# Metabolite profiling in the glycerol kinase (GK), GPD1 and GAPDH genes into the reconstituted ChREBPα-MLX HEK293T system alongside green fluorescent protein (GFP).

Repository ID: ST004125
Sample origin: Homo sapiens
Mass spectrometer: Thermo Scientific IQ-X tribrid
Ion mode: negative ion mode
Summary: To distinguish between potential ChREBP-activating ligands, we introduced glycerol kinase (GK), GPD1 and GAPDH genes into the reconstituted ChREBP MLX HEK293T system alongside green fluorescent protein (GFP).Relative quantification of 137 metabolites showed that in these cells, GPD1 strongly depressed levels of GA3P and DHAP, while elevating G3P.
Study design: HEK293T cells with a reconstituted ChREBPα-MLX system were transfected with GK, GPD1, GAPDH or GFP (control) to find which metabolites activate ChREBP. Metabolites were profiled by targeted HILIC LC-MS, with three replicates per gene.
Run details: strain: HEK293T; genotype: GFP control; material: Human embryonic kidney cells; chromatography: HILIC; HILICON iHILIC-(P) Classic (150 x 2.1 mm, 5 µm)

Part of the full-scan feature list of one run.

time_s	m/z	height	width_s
171	190.018	3.2e5	17
172	281.099	4.3e5	12
172	173.045	2.6e5	12
174	190.072	1.3e6	12
174	126.905	8.2e5	11
174	146.046	2.5e5	11
175	89.024	4.8e6	6
175	94.980	7.9e5	9
192	130.051	2.5e5	19
193	89.024	2.7e7	18
208	89.024	4.0e7	12
223	187.042	7.3e6	54
223	186.045	1.8e6	54
223	181.050	2.8e5	47
227	221.012	1.2e6	33
227	293.033	3.4e5	10
228	89.028	2.7e5	20
234	89.024	6.7e7	28
234	90.028	2.9e6	26
234	87.009	3.1e5	32
236	103.040	2.8e6	6
236	160.061	9.9e5	4
236	199.037	4.2e5	6
236	73.029	3.8e5	6
237	90.028	6.1e5	6
239	146.046	5.7e6	6
239	102.056	3.0e5	7
239	217.083	2.5e5	8
240	112.052	2.7e5	12
245	124.991	1.7e6	8
248	124.991	1.5e6	6
251	237.091	8.0e6	34
251	475.190	5.4e5	10
254	89.024	2.3e7	10
255	128.035	1.0e8	7
255	129.039	6.0e6	7
255	94.981	1.0e6	7
255	257.078	4.7e5	6
255	144.030	4.5e5	7
255	126.020	3.4e5	7
255	112.986	3.0e5	12
255	82.030	2.7e5	6
257	89.024	1.4e7	6
257	76.970	2.7e5	6
257	176.056	2.5e5	7
261	322.114	2.4e5	9
263	217.083	3.8e6	9
263	455.181	7.3e5	10
267	146.046	1.2e7	10
267	116.035	8.8e5	10
267	98.025	3.2e5	12
267	104.035	3.0e5	10
268	74.025	8.4e5	9
271	164.071	1.3e7	9
271	147.045	8.9e5	9
271	192.033	5.1e5	7
273	80.917	7.5e5	10
273	78.919	6.8e5	10
274	187.072	4.5e5	7
279	89.024	5.7e6	6
282	203.067	3.7e5	9
292	89.024	4.3e6	6
297	94.981	4.7e5	8
300	131.091	9.6e5	9
302	130.087	1.4e7	11
302	151.026	1.7e6	12
302	121.051	3.8e5	9
306	116.035	4.7e5	12
306	74.025	3.5e5	6
306	116.072	3.1e5	8
306	96.970	2.9e5	6
314	218.103	2.4e5	40
315	192.033	1.5e6	17
317	139.051	2.5e5	12
318	130.087	1.1e7	11
318	131.091	7.4e5	11
321	96.970	6.1e5	6
324	148.044	1.5e6	14
327	187.072	3.8e6	11
327	256.059	7.8e5	21
327	96.970	7.2e5	6
327	185.057	6.3e5	11
330	98.967	5.7e5	17
336	89.024	1.3e7	11
336	203.067	7.5e6	11
336	96.970	3.2e6	7
336	173.057	2.6e6	9
336	243.062	2.1e6	7
336	203.082	1.6e6	9
336	94.981	7.6e5	12
336	90.028	4.2e5	11
336	239.044	3.8e5	7
336	135.030	2.8e5	14
336	418.183	2.7e5	9
336	108.902	2.7e5	12
336	113.036	2.4e5	14
338	208.934	1.2e6	47
338	210.931	4.6e5	33
338	186.113	4.0e5	14
338	157.025	3.6e5	20
338	230.103	2.7e5	15
341	96.970	1.6e6	11
346	155.046	6.1e5	9
347	256.094	5.2e5	9
350	255.035	6.2e5	14
350	146.082	3.2e5	9
353	187.038	3.0e6	12
356	192.033	3.2e6	12
356	233.078	1.3e6	8
356	274.104	2.7e5	8
358	89.024	5.5e6	6
358	152.996	1.3e6	8
359	116.072	3.2e6	9
359	173.057	1.0e6	9
361	392.167	4.3e5	11
364	114.056	3.3e6	5
364	236.060	6.2e5	9
364	180.033	5.0e5	9
366	98.967	1.1e6	7
366	102.020	3.3e5	6
367	96.970	3.4e6	6
367	101.024	3.2e5	6
368	114.056	3.2e7	7
368	115.059	1.8e6	7
368	105.019	9.0e5	7
368	187.097	4.6e5	6
368	293.010	2.7e5	7
368	242.078	2.4e5	7
370	89.024	1.9e7	10
370	98.967	2.5e6	10
370	360.087	6.7e5	6
370	142.051	5.9e5	10
370	232.065	5.1e5	10
370	134.895	4.2e5	12
370	94.925	4.2e5	12
370	132.868	3.7e5	16
370	245.114	2.8e5	7
370	134.865	2.3e5	16
371	119.035	4.2e5	7
373	367.105	2.0e6	9
373	143.035	6.6e5	13
373	113.024	5.8e5	12
373	101.024	5.1e5	9
373	366.109	5.1e5	9
373	71.014	3.7e5	12
373	131.035	3.6e5	12
374	215.032	5.4e7	12
374	179.056	8.8e6	10
374	96.970	6.5e6	12
374	157.037	2.2e6	9
374	149.045	2.1e6	9
374	154.087	1.6e6	12
374	112.986	1.5e6	16
374	275.071	1.2e6	7
374	161.045	8.9e5	12
374	245.043	7.5e5	9
374	102.020	6.0e5	15
374	256.059	4.1e5	7
374	87.009	3.9e5	14
374	197.093	3.0e5	7
374	247.040	2.7e5	7
374	231.081	2.7e5	6
374	103.999	2.6e5	9
374	125.001	2.6e5	14
374	209.067	2.3e5	6
374	162.982	2.3e5	16
374	118.992	2.3e5	10
376	89.024	2.1e7	7
376	108.902	2.8e5	16
376	283.030	2.3e5	9
377	323.079	2.6e5	9
379	135.030	1.3e7	7
379	128.035	4.0e6	6
379	75.009	8.1e5	6
379	222.044	4.6e5	7
379	117.019	4.3e5	12
379	172.098	2.6e5	9
381	98.967	8.4e5	6
381	75.009	5.0e5	4
383	287.052	2.9e5	8
383	111.020	2.3e5	8
385	89.024	4.2e6	6
388	348.087	3.6e5	6
389	128.035	6.4e6	7
389	167.021	5.8e6	6
389	96.970	4.9e6	10
389	211.001	2.8e6	6
389	316.097	2.5e6	6
389	149.045	2.1e6	4
389	92.928	1.5e6	6
389	94.925	1.1e6	6
389	208.935	6.3e5	6
389	190.072	4.7e5	6
389	252.055	3.8e5	4
389	173.082	3.4e5	6
389	161.057	2.9e5	6
389	144.030	2.9e5	6
389	408.162	2.6e5	6
389	216.043	2.5e5	6
389	360.087	2.4e5	6
